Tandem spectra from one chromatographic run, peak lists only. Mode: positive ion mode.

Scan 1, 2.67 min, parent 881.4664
<mz>104.1066 184.0717 445.2661 511.3000 567.8221 820.4575 837.4752 881.4662</mz>
<height>2 1 1 1 1 1 2 100</height>

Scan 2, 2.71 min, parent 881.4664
<mz>104.1055 105.1092 184.0724 240.1819 457.2576 492.9333 539.2953 692.4368 725.4167 797.3413 807.4398 837.4662 863.4497 881.4647</mz>
<height>2 1 2 1 1 1 1 1 1 1 1 1 1 100</height>

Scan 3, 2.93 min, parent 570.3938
<mz>86.0956 89.0416 91.0378 104.1063 139.0144 198.0891 445.2664 496.3765 497.3791 498.3810 504.3408</mz>
<height>4 49 3 52 7 4 5 100 39 6 19</height>

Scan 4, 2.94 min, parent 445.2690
<mz>57.0706 99.0789 104.1050 120.9502 121.0997 136.9300 146.9543 146.9823 172.1106 237.9931 309.2086 365.1420</mz>
<height>4 12 24 5 46 41 24 100 5 12 5 43</height>

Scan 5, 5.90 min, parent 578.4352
<mz>60.0813 86.0969 104.1072 184.0733 475.3726 476.3746 534.4446 535.4477 536.4528 537.4426 578.4341</mz>
<height>4 4 5 9 9 4 100 49 8 3 31</height>

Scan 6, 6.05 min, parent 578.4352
<mz>60.0812 104.1057 475.3721 476.3746 501.3479 534.4453 535.4479 536.4499 578.4341</mz>
<height>4 4 12 3 3 100 47 11 30</height>

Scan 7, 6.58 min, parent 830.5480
<mz>56.0489 113.0721 162.9561 184.0725 286.0130 451.9592 542.2784 610.5254 649.4688 745.5779 771.4694 772.4767 773.4808 830.5460</mz>
<height>3 4 11 6 3 4 3 3 3 3 28 17 8 100</height>

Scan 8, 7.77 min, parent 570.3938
<mz>69.0699 97.0249 120.9662 145.9973 176.9918 195.0017 402.4084 420.4204 447.3830 449.3978 527.3460 528.3506 529.3618 530.3666</mz>
<height>7 5 34 14 100 13 24 11 5 15 24 9 37 7</height>

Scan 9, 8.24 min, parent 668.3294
<mz>57.0697 527.3101 528.3132 529.3085 530.3106</mz>
<height>3 79 30 100 30</height>

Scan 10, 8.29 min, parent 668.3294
<mz>93.0690 97.0639 527.3094 528.3117 529.3078 530.3113</mz>
<height>4 4 76 26 100 29</height>

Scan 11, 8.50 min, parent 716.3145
<mz>85.1012 184.0729 216.0633 575.2963 576.2987 577.3006 577.5089 578.5192 716.3182</mz>
<height>5 15 5 100 37 7 4 4 4</height>

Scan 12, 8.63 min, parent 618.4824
<mz>86.0957 95.0853 97.1052 104.1066 105.1109 125.0003 184.0725 313.2490 477.4297 478.4329 479.4341 602.4473 618.4850</mz>
<height>3 4 3 100 8 6 14 3 65 21 4 4 99</height>

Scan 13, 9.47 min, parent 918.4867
<mz>184.0734 185.0751 918.4852</mz>
<height>100 5 71</height>

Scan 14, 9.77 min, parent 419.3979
<mz>58.0724 65.0389 76.0303 81.0682 93.0343 149.0252 184.0335 185.0448 226.1531</mz>
<height>13 100 53 68 42 38 68 27 70</height>

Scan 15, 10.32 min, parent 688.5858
<mz>125.0432 257.1143 307.1512 311.1095 359.2682 377.2265 395.1773 543.4750 590.4573 646.4653 670.5710 671.5807 688.5850</mz>
<height>1 1 1 1 1 1 1 1 1 1 4 1 100</height>

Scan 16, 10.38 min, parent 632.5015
<mz>172.1150 179.0701 192.0703 365.1234 365.2094 366.2125 390.2139 487.3596 535.5535 546.3740 602.4565 614.6176 615.4944 632.5001</mz>
<height>1 1 1 1 1 2 1 1 1 1 1 1 2 100</height>

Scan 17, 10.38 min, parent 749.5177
<mz>57.0692 73.0631 133.0840 231.1351 345.2203 350.2012 364.2739 396.3263 469.2737 522.3076 538.3889 732.5565 733.4896 749.5175</mz>
<height>2 3 1 1 2 3 2 1 2 1 2 1 2 100</height>

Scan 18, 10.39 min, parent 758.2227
<mz>147.0646 221.0848 281.0514 282.0512 283.0495 341.0183 355.0684 415.0349 429.0884 430.0902 503.1078 504.1077 505.1072 758.2220</mz>
<height>18 36 100 34 18 30 26 23 48 22 67 41 25 56</height>

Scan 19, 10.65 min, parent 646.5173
<mz>461.2893 617.4509 629.4164 646.5173</mz>
<height>1 1 1 100</height>

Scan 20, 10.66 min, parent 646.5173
<mz>207.0992 327.1913 349.1768 628.5983 646.5170</mz>
<height>1 1 1 1 100</height>

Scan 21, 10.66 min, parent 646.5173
<mz>81.0713 133.0480 163.0485 164.0518 176.0715 218.0885 251.0870 267.1698 269.0928 284.0893 335.1879 377.2256 461.2855 646.5179</mz>
<height>5 4 8 4 4 5 5 6 4 5 4 6 6 100</height>

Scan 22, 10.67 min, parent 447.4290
<mz>273.1147 332.3268 360.3211 415.3603 447.4284</mz>
<height>4 7 4 1 100</height>

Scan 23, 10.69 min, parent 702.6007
<mz>95.0842 307.1471 369.2422 393.3501 405.3414 435.2734 445.2890 490.3326 543.4769 556.3944 559.4464 605.5895 667.4614 702.6022</mz>
<height>1 1 1 3 1 1 1 1 1 1 3 1 2 100</height>

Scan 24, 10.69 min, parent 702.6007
<mz>107.0108 109.0991 185.1287 307.1496 310.0350 323.1067 324.1517 349.1946 405.2606 657.5506 684.5836 685.6003 685.7107 702.6001</mz>
<height>3 3 4 6 4 6 3 3 3 2 4 4 2 100</height>

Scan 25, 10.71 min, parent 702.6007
<mz>192.0254 206.1101 229.0801 252.0807 325.2940 369.2357 490.3367 644.5531 655.4235 656.4381 685.4741 687.2858 702.6014</mz>
<height>2 3 1 2 1 3 1 2 1 2 1 1 100</height>

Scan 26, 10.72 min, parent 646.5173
<mz>172.1150 198.0673 278.2811 284.2435 382.3308 461.2861 462.2882 523.4111 574.8982 590.4564 603.4636 614.4562 615.4560 646.5167</mz>
<height>2 1 1 2 1 3 1 1 1 1 1 1 1 100</height>

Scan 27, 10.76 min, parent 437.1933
<mz>437.1927</mz>
<height>100</height>

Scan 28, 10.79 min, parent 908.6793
<mz>254.0717 577.3320 645.4481 705.4485 717.5013 808.5955 835.5523 843.5028 874.6356 875.6427 876.6545 878.6614 880.6891 908.6790</mz>
<height>4 2 2 3 2 3 4 2 5 2 3 2 2 100</height>

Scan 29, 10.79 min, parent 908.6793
<mz>192.0603 221.1164 249.0938 315.2294 329.1610 456.3832 508.4708 532.2582 865.4512 865.5638 874.6392 875.5405 876.6470 908.6771</mz>
<height>6 8 6 12 7 17 5 7 7 6 8 5 14 100</height>

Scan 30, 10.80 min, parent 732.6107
<mz>184.0715 490.4224 501.4201 532.4345 542.4457 570.4998 645.5055 669.5573 686.5592 714.5110 714.5628 715.5607 715.5936 732.6083</mz>
<height>2 1 1 1 1 1 1 1 1 1 2 2 2 100</height>

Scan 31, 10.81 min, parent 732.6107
<mz>145.0979 161.0953 191.0674 208.0923 250.1770 297.1330 321.1644 332.2193 354.1550 434.3092 478.3867 669.5558 715.6037 732.6058</mz>
<height>66 90 44 94 41 45 31 24 28 22 21 36 41 100</height>

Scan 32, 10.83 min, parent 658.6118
<mz>83.0833 181.0455 181.1497 192.1141 199.1498 247.1846 260.0755 266.2834 335.8703 393.3456 432.3478 588.4407 621.4976 658.6108</mz>
<height>2 4 3 1 2 3 3 3 4 3 3 2 2 100</height>

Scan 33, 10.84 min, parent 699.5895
<mz>95.0767 207.0420 259.0936 370.3525 373.2732 485.3871 491.3694 515.3734 592.4678 654.6235 669.4476 682.5662 685.4808 699.5906</mz>
<height>1 1 1 1 1 1 1 1 1 1 2 1 1 100</height>

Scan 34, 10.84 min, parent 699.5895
<mz>187.0051 190.0618 232.1695 321.1285 322.1786 388.3571 400.2434 590.4821 655.5363 668.4327 681.5818 682.5754 684.5916 699.5916</mz>
<height>2 2 2 2 2 2 2 2 4 2 7 2 8 100</height>

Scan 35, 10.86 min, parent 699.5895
<mz>302.2563 312.1707 313.1754 352.1481 405.1687 503.3049 513.4988 665.5023 681.5673 699.5901</mz>
<height>1 1 1 1 2 1 1 1 1 100</height>

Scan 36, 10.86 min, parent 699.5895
<mz>179.0856 183.1127 191.8090 219.0849 283.2630 302.1425 307.1104 433.2911 504.5247 541.1719 664.5730 681.5770 682.5836 699.5916</mz>
<height>8 9 7 38 8 14 14 15 26 27 7 29 16 100</height>

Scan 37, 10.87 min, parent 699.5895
<mz>83.0852 234.1120 558.4443 586.4367 649.5469 660.2983 666.5100 684.6009 699.5880</mz>
<height>3 1 1 1 1 1 1 1 100</height>

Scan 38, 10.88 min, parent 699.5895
<mz>69.0693 121.0994 136.0353 138.0527 323.2231 331.1236 348.1577 389.2213 460.4366 654.5513 681.5736 682.5742 683.0380 699.5866</mz>
<height>27 22 7 12 22 7 17 7 11 8 26 15 13 100</height>

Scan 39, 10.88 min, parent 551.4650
<mz>57.0707 69.0685 314.1848 499.4676 551.4650</mz>
<height>3 1 2 1 100</height>

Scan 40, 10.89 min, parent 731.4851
<mz>59.0593 227.0864 307.1527 365.1607 370.8401 434.3547 447.3208 504.3974 505.4002 659.6259 699.4925 701.4681 706.4630 731.4854</mz>
<height>2 3 12 1 1 1 5 2 1 1 1 1 2 100</height>

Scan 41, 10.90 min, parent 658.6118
<mz>105.0681 109.1016 193.1193 279.0836 293.1017 380.2472 450.3219 457.4286 460.1845 474.3795 580.5225 628.5262 628.5615 658.6105</mz>
<height>20 12 9 13 8 15 8 9 8 12 12 16 7 100</height>

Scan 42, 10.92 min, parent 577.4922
<mz>249.1921 291.2404 305.2565 333.2865 347.3028 348.3072 375.3322 389.3489 390.3590 419.3606 420.3642 435.3556 436.3559 531.4835</mz>
<height>29 28 30 31 42 27 31 35 42 100 30 24 51 44</height>

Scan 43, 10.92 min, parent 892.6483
<mz>457.4141 828.5915 859.4327 860.5613 890.0671 892.6470</mz>
<height>2 2 1 1 1 100</height>

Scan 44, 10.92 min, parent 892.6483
<mz>191.1029 202.0448 264.2647 359.1954 389.2656 398.2389 511.2057 555.2893 574.4883 712.5850 713.5876 845.5621 849.5466 892.6477</mz>
<height>3 2 1 2 1 2 2 2 2 6 2 2 2 100</height>

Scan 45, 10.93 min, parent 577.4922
<mz>221.1614 292.2484 305.2568 306.2594 333.2870 375.3350 390.3612 391.3648 419.3614 420.3635 435.3560 531.4833 532.4913 575.4788</mz>
<height>35 39 26 28 32 29 20 47 100 32 61 23 22 27</height>

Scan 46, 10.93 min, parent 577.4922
<mz>109.0346 110.0449 123.0539 137.0695 138.0748 249.1924 277.2245 291.2442 319.2677 333.2867 347.3031 361.3203 375.3680 419.3636</mz>
<height>43 100 27 30 26 53 31 59 26 37 62 22 36 30</height>

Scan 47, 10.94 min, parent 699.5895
<mz>123.1155 140.0432 289.1399 468.3979 529.4396 544.3445 667.6426 682.5348 699.5900</mz>
<height>1 1 1 1 1 1 2 1 100</height>

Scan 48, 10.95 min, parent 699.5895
<mz>119.0853 136.0610 153.1257 307.1482 312.2116 321.2016 322.1075 333.1461 374.2953 401.2309 421.3504 423.2830 684.5958 699.5884</mz>
<height>2 3 2 3 3 2 4 2 3 2 3 2 3 100</height>

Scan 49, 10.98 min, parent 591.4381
<mz>85.0999 109.0988 168.1353 180.1509 186.2205 211.0936 212.0983 212.1260 227.0882 283.1720 291.2038 308.2195 556.8255 591.4387</mz>
<height>3 2 1 1 4 36 10 2 2 1 1 1 1 100</height>

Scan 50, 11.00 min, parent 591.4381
<mz>211.0945 212.0988 213.0526 500.4219 591.4382</mz>
<height>31 1 4 3 100</height>

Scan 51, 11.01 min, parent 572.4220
<mz>83.0840 135.1153 143.0636 144.0650 160.0475 165.0451 176.0856 208.0513 365.3791 447.0984 524.4101 525.4267 526.4339 572.4214</mz>
<height>2 2 21 4 2 3 2 5 2 1 2 6 2 100</height>

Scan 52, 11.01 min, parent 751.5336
<mz>219.1366 285.1849 313.3104 356.2439 377.3134 469.2713 469.3011 470.2790 471.2747 495.2829 497.3078 523.3256 524.3199 751.5334</mz>
<height>2 2 2 1 3 5 3 3 2 1 2 2 1 100</height>

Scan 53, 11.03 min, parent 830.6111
<mz>159.1169 177.1114 201.1605 314.2381 492.3553 519.9592 658.4600 723.5755 724.5657 725.5757 763.6185 795.5650 830.6119</mz>
<height>1 1 1 2 1 1 1 2 2 1 1 1 100</height>

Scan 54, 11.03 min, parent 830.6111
<mz>146.9831 341.1225 342.2320 402.3346 403.3413 417.2681 432.1982 465.2321 623.3792 650.5391 660.4425 662.4384 723.5667 830.6097</mz>
<height>2 2 2 2 2 3 2 3 2 2 2 2 2 100</height>

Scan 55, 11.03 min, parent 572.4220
<mz>71.0481 143.0641 145.0583 160.0481 161.0515 208.0491 215.1781 335.3616 365.3734 441.3331 525.4269 526.4315 572.4205</mz>
<height>3 12 3 3 3 2 1 2 5 1 2 5 100</height>

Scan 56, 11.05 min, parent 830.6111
<mz>180.0715 588.5013 658.5594 668.7817 723.5673 725.5855 830.6117</mz>
<height>1 1 1 1 2 1 100</height>

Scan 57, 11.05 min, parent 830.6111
<mz>112.0145 126.0868 402.3317 436.2597 488.3640 490.3050 609.4045 625.5328 641.4049 723.5686 724.5571 799.5605 802.5914 830.6110</mz>
<height>1 1 1 1 1 1 1 1 1 3 1 1 1 100</height>

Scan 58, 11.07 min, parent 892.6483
<mz>127.0851 132.1002 201.0316 222.0789 295.1504 356.0737 452.4196 597.4331 609.5266 733.6199 848.5939 862.6412 863.6037 892.6473</mz>
<height>3 2 3 2 2 1 3 1 2 1 2 3 3 100</height>

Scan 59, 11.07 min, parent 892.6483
<mz>126.0288 201.0371 202.0433 203.0523 432.3795 502.4167 503.4301 516.4344 695.4891 695.5721 724.4941 725.4968 875.6333 892.6476</mz>
<height>25 57 27 86 35 38 26 29 20 26 50 40 35 100</height>

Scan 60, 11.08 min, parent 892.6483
<mz>82.0384 157.0452 185.0416 201.0331 203.0537 297.1216 503.4278 528.3123 667.4538 724.4966 725.4954 726.5052 766.5675 892.6549</mz>
<height>33 33 52 34 100 24 26 29 27 67 51 23 25 65</height>

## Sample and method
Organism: Tunicata
MS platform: 6545 Q-TOF LC/MS
Preparation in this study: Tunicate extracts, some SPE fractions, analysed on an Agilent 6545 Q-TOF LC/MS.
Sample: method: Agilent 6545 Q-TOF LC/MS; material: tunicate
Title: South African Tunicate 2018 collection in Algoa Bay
